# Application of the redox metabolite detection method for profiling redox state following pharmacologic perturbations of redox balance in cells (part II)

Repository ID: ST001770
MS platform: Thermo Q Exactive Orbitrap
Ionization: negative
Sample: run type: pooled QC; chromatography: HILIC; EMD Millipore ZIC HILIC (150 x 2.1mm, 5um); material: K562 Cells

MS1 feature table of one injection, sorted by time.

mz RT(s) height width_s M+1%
206.082 154 2.6e5 22 -
225.077 154 1.0e5 10 -
200.002 154 9.9e4 13 -
292.192 154 9.7e4 6 -
147.030 154 9.6e4 24 -
92.022 154 9.0e4 41 -
96.977 154 6.4e4 13 -
875.627 154 5.9e4 19 -
138.020 156 8.2e5 22 -
179.992 156 2.2e5 69 -
74.991 156 1.3e5 28 -
182.082 156 1.3e5 19 -
490.882 156 1.2e5 17 22
389.987 156 8.0e4 12 -
206.047 156 6.9e4 22 -
235.134 156 6.4e4 33 -
162.993 156 5.9e4 15 -
131.071 158 3.0e5 17 -
179.000 158 2.5e5 24 -
122.007 158 1.5e5 26 -
224.986 158 8.1e4 5 -
513.155 160 4.0e5 30 -
178.984 160 2.9e5 24 -
165.056 160 1.9e5 13 -
381.982 160 1.6e5 11 -
549.951 160 1.4e5 19 35
227.140 160 1.4e5 12 -
97.983 160 9.3e4 47 -
112.986 160 7.2e4 39 -
185.082 160 6.9e4 28 -
413.943 160 6.4e4 14 7
74.025 162 2.2e5 15 -
181.991 162 2.0e5 62 -
83.014 162 1.7e5 9 -
96.970 162 1.4e5 80 -
214.049 162 1.2e5 11 -
221.946 162 7.0e4 8 -
150.998 162 6.2e4 34 -
191.020 162 6.0e4 19 -
159.103 162 5.7e4 28 -
126.012 165 8.1e5 11 10
296.083 165 3.5e5 12 14
220.065 165 3.2e5 14 -
105.046 165 1.4e5 82 -
264.161 165 1.2e5 47 -
148.024 165 1.1e5 65 -
380.066 165 9.4e4 11 -
135.045 165 9.0e4 35 -
241.120 165 8.3e4 19 -
248.973 165 7.2e4 16 -
126.905 165 7.0e4 11 -
167.005 165 6.5e4 9 -
236.125 165 6.1e4 26 -
429.023 165 5.9e4 22 -
253.145 165 5.9e4 13 -
520.072 166 8.4e4 13 -
138.020 167 7.5e5 11 -
122.003 167 5.4e5 82 -
158.082 167 5.3e5 17 -
122.007 167 2.0e5 45 -
170.009 167 1.5e5 9 -
134.895 167 1.5e5 15 -
210.023 167 1.0e5 11 -
318.065 167 1.0e5 13 -
105.021 167 8.4e4 11 -
145.051 167 6.7e4 26 -
72.009 169 1.6e5 9 -
143.916 169 1.0e5 35 -
129.044 169 5.8e4 9 -
306.965 170 1.3e5 57 -
179.000 171 2.6e5 22 -
188.939 171 1.7e5 34 -
165.993 171 1.2e5 62 -
144.030 171 1.1e5 19 -
242.013 171 9.9e4 6 -
218.985 171 9.6e4 41 -
84.009 171 9.1e4 37 -
400.164 171 9.0e4 19 38
174.102 171 8.7e4 11 -
370.973 171 7.3e4 6 35
161.009 171 6.4e4 17 -
310.003 171 6.3e4 11 -
152.035 171 5.7e4 11 -
407.002 172 1.5e5 22 -
188.093 173 2.9e5 19 -
178.984 173 2.7e5 22 -
209.046 173 1.6e5 17 -
219.969 173 1.1e5 50 -
95.980 173 1.0e5 54 -
192.013 173 7.2e4 11 -
196.025 173 6.1e4 15 -
194.049 173 6.0e4 11 -
110.981 173 5.7e4 13 -
161.989 175 8.5e5 88 11
165.019 175 3.8e5 99 11
188.986 175 3.2e5 13 -
242.176 175 1.0e5 27 -
239.060 175 9.9e4 22 -
99.009 175 9.6e4 45 -
758.575 175 6.8e4 15 -
78.011 175 6.8e4 22 -
121.998 175 6.3e4 15 -
116.929 177 1.0e6 37 -
468.954 177 7.4e5 40 -
134.061 177 4.1e5 13 -
122.995 177 3.7e5 77 -
397.948 177 3.4e5 17 -
179.000 177 2.6e5 26 -
178.986 177 2.4e5 19 -
125.036 177 1.9e5 15 -
156.067 177 1.6e5 17 -
284.957 177 1.5e5 50 16
200.033 177 1.5e5 13 -
262.975 177 1.5e5 52 -
167.989 177 1.1e5 13 -
324.949 177 9.4e4 18 -
297.244 177 9.3e4 26 -
273.092 177 8.6e4 13 -
172.041 177 6.8e4 15 -
114.056 177 6.2e4 24 -
122.025 177 6.2e4 24 -
722.517 177 6.0e4 11 -
875.629 177 6.0e4 11 -
199.134 177 5.8e4 11 -
315.581 177 5.7e4 6 -
460.331 177 5.7e4 19 -
101.061 180 1.0e6 26 6
179.989 180 3.1e5 73 -
133.995 180 1.8e5 62 -
149.994 180 1.7e5 73 -
465.073 180 1.7e5 10 -
149.000 180 1.5e5 30 -
434.071 180 1.1e5 5 -
424.022 180 9.7e4 10 -
111.020 180 8.7e4 9 -
201.113 180 8.2e4 19 -
133.087 180 8.0e4 22 -
214.072 180 7.9e4 9 -
113.036 180 7.1e4 9 -
287.497 180 6.4e4 5 -
481.068 180 6.3e4 6 -
207.139 180 6.0e4 9 -
423.124 181 1.4e5 16 -
255.051 181 6.9e4 11 -
244.946 181 6.0e4 15 -
195.004 182 3.1e5 73 -
188.035 182 2.8e5 15 -
122.968 182 1.5e5 75 -
144.046 182 1.1e5 13 -
315.079 182 9.7e4 19 -
166.985 182 8.2e4 37 -
275.104 182 7.9e4 11 -
227.140 182 7.5e4 15 -
244.155 182 7.4e4 10 -
780.580 182 6.1e4 22 -
470.949 182 5.7e4 32 -
469.957 183 1.4e5 39 -
223.985 184 8.5e5 58 -
118.005 184 2.5e5 93 -
328.152 184 2.5e5 17 23
415.008 184 1.8e5 17 18
442.933 184 1.5e5 16 -
165.078 184 1.2e5 13 -
151.993 184 1.2e5 50 -
158.127 184 1.1e5 69 -
275.980 184 9.5e4 15 -
137.036 184 7.6e4 30 -
245.093 184 7.5e4 13 -
517.980 184 6.0e4 13 -
552.141 184 5.7e4 9 -
366.970 186 5.9e5 12 -
194.011 186 5.8e5 82 -
130.931 186 1.9e5 24 -
143.916 186 1.0e5 24 -
267.233 186 6.9e4 10 -
168.050 186 6.6e4 19 -
200.166 186 6.5e4 9 -
533.974 186 6.3e4 17 -
196.985 186 5.7e4 11 -
368.966 186 5.7e4 9 -
105.936 188 1.9e5 24 -
353.027 188 1.5e5 15 -
353.032 188 1.2e5 11 -
132.929 188 7.2e4 11 -
155.108 188 6.7e4 47 -
207.139 188 6.7e4 13 -
508.893 188 6.2e4 11 -
564.138 188 5.9e4 13 -
415.024 189 1.5e5 16 -
490.883 189 1.3e5 28 -
342.097 190 6.5e5 44 -
117.056 190 5.8e5 28 -
111.009 190 1.8e5 39 -
449.971 190 1.2e5 28 -
198.990 190 1.2e5 17 -
521.992 190 1.1e5 15 -
107.934 190 1.1e5 11 -
75.009 190 1.0e5 71 -
206.047 190 9.8e4 26 -
123.902 190 9.7e4 13 -
235.134 190 7.8e4 6 -
220.019 190 7.5e4 62 -
167.005 190 7.3e4 26 -
383.966 192 1.5e5 19 -
176.021 193 8.3e5 17 38
375.032 193 7.5e5 15 19
100.986 193 3.5e5 118 -
189.068 193 2.6e5 17 -
127.030 193 2.4e5 11 -
729.090 193 1.6e5 13 -
123.009 193 1.4e5 13 -
391.005 193 8.7e4 11 -
199.982 193 8.6e4 13 -
365.082 193 8.2e4 15 -
404.166 193 6.9e4 19 -
161.046 193 6.2e4 17 -
88.264 193 6.0e4 11 -
378.989 194 2.1e5 16 20
599.021 194 2.0e5 14 24
176.039 195 9.0e5 15 7
260.923 195 5.3e5 6 -
462.900 195 2.4e5 21 29
686.208 195 2.1e5 38 29
288.109 195 1.8e5 17 17
639.198 195 1.2e5 23 35
458.943 195 1.1e5 13 -
121.998 195 8.1e4 24 -
353.078 195 7.4e4 11 -
224.986 195 7.3e4 13 -
169.123 195 7.0e4 15 -
130.016 195 6.8e4 15 -
185.082 195 6.7e4 30 -
295.228 195 5.7e4 9 -
152.971 197 7.5e5 34 -
151.964 197 6.6e5 30 7
396.999 197 6.3e5 28 19
168.966 197 3.1e5 24 -
480.892 197 3.0e5 15 23
290.979 197 2.8e5 18 12
144.067 197 2.0e5 15 -
558.836 197 1.5e5 14 -
379.144 197 1.2e5 17 -
133.058 197 1.0e5 17 -
232.119 197 8.5e4 15 -
135.045 197 7.5e4 15 -
149.991 197 7.4e4 58 -
220.147 197 7.3e4 12 -
144.111 197 7.2e4 11 -
343.098 197 6.1e4 17 -
322.908 198 8.7e5 53 -
224.978 198 4.4e5 59 -
392.986 199 4.2e5 19 25
216.933 199 3.3e5 24 -
178.986 199 2.4e5 11 -
363.109 199 2.1e5 17 -
267.124 199 2.0e5 19 -
165.997 199 1.5e5 58 -
90.971 199 1.1e5 30 -
101.024 199 1.1e5 39 -
123.999 199 1.0e5 11 -
414.920 199 9.3e4 19 -
223.980 199 8.0e4 26 -
301.996 199 7.7e4 9 -
262.919 199 7.2e4 15 -
130.087 199 6.6e4 28 -
236.125 199 6.4e4 6 -
96.977 199 6.4e4 11 -
277.120 199 6.0e4 9 -
227.104 199 5.9e4 9 -
493.998 200 7.7e4 11 -
204.981 201 3.3e5 13 -
211.061 201 2.3e5 9 -
76.970 201 1.9e5 75 -
270.008 201 1.7e5 13 -
323.909 201 1.6e5 28 -
242.013 201 1.4e5 9 -
168.082 201 1.4e5 82 -
177.092 201 1.2e5 82 -
575.093 201 1.1e5 13 -
151.993 201 1.0e5 9 -
103.999 201 6.6e4 37 -
262.018 201 6.5e4 6 -
171.067 201 6.1e4 9 -
261.150 201 6.1e4 9 -
150.986 203 5.2e5 17 -
167.989 203 4.4e5 19 -
89.024 203 3.5e5 118 -
179.001 203 2.5e5 15 -
465.901 203 2.0e5 8 -
177.997 203 1.4e5 15 -
321.985 203 1.3e5 15 -
99.009 203 1.3e5 13 -
71.014 203 1.3e5 13 -
271.985 203 1.1e5 6 -
672.911 203 9.3e4 9 -
303.108 203 6.7e4 9 -
268.094 203 5.7e4 6 -
200.966 205 3.4e5 15 -
150.002 205 3.0e5 58 -
117.019 205 2.6e5 21 -
105.021 205 1.7e5 13 -
135.030 205 1.7e5 19 -
96.999 205 1.4e5 54 -
161.009 205 1.3e5 9 -
373.085 205 9.9e4 12 -
319.598 205 9.6e4 15 -
228.205 205 8.4e4 11 -
320.102 205 8.1e4 14 -
559.837 205 6.6e4 11 -
592.754 205 6.3e4 8 -
227.140 205 6.2e4 4 -
351.103 208 8.5e5 31 19
398.952 208 8.0e5 18 16
229.135 208 5.0e5 28 18
169.008 208 2.0e5 11 -
413.960 208 1.9e5 15 -
450.916 208 1.9e5 8 -
167.994 208 1.7e5 11 -
134.895 208 1.7e5 22 -
368.975 208 1.3e5 13 -
309.959 208 1.0e5 11 -
371.067 208 8.3e4 6 -
255.089 209 5.2e5 19 -
552.936 209 2.5e5 11 -
267.091 210 2.7e5 20 -
276.980 210 2.2e5 15 -
235.171 210 1.8e5 21 -
524.867 210 1.4e5 9 -
340.204 210 1.4e5 6 -
145.051 212 3.3e5 13 -
528.858 212 3.1e5 21 40
307.961 212 2.1e5 27 -
427.037 212 1.6e5 6 -
264.160 212 1.3e5 6 -
256.092 212 1.3e5 11 -
120.009 214 3.5e5 36 -
898.850 214 2.8e5 13 -
488.912 214 2.3e5 16 -
111.020 214 1.9e5 9 -
422.998 214 1.7e5 6 -
375.940 214 1.5e5 4 -
638.028 215 1.3e5 13 -
426.977 216 1.0e6 21 -
855.890 216 9.5e5 19 -
138.968 216 8.9e5 11 -
81.046 216 8.4e5 32 -
150.056 216 8.0e5 9 -
527.864 216 5.8e5 22 -
135.971 216 3.7e5 28 -
322.980 216 2.8e5 14 -
263.955 216 1.9e5 15 -
235.170 216 1.7e5 13 -
265.148 216 1.5e5 11 -
459.327 216 1.5e5 4 -
422.232 216 1.5e5 13 -
281.089 216 1.3e5 6 -
108.995 218 8.2e5 19 -
92.014 218 8.0e5 23 -
95.014 218 5.4e5 21 -
426.890 218 5.2e5 19 -
268.046 218 4.3e5 14 -
404.930 218 3.7e5 22 -
98.991 218 3.1e5 15 -
81.988 218 2.6e5 13 -
233.155 218 2.2e5 9 -
155.963 220 9.6e5 19 -
139.964 220 8.7e5 21 -
153.007 220 7.3e5 19 -
426.985 220 5.8e5 15 -
126.990 220 5.1e5 11 -
111.986 220 4.6e5 11 -
155.988 220 3.7e5 13 -
312.172 220 2.0e5 11 -
177.023 223 1.0e6 15 -
138.968 223 1.0e6 13 -
106.736 223 6.6e5 19 -
141.955 223 6.2e5 21 -
136.994 223 5.3e5 86 -
167.959 223 4.9e5 17 -
127.968 223 4.3e5 9 -
384.943 223 4.2e5 15 -
80.980 223 3.5e5 9 -
262.962 223 2.2e5 13 -
284.268 223 1.6e5 19 -
426.899 225 1.1e6 17 -
152.995 225 7.5e5 17 -
113.960 225 7.3e5 19 -
108.975 225 6.0e5 15 -
186.965 225 5.0e5 15 -
109.987 225 4.0e5 19 -
335.947 225 3.8e5 20 -
137.007 225 2.6e5 11 -
291.098 225 2.1e5 11 -
152.983 227 8.8e5 11 -
333.092 227 8.2e5 18 -
291.949 227 6.8e5 17 -
157.077 227 6.3e5 8 -
154.993 227 6.1e5 19 -
200.956 227 4.8e5 21 -
79.019 227 3.5e5 21 -
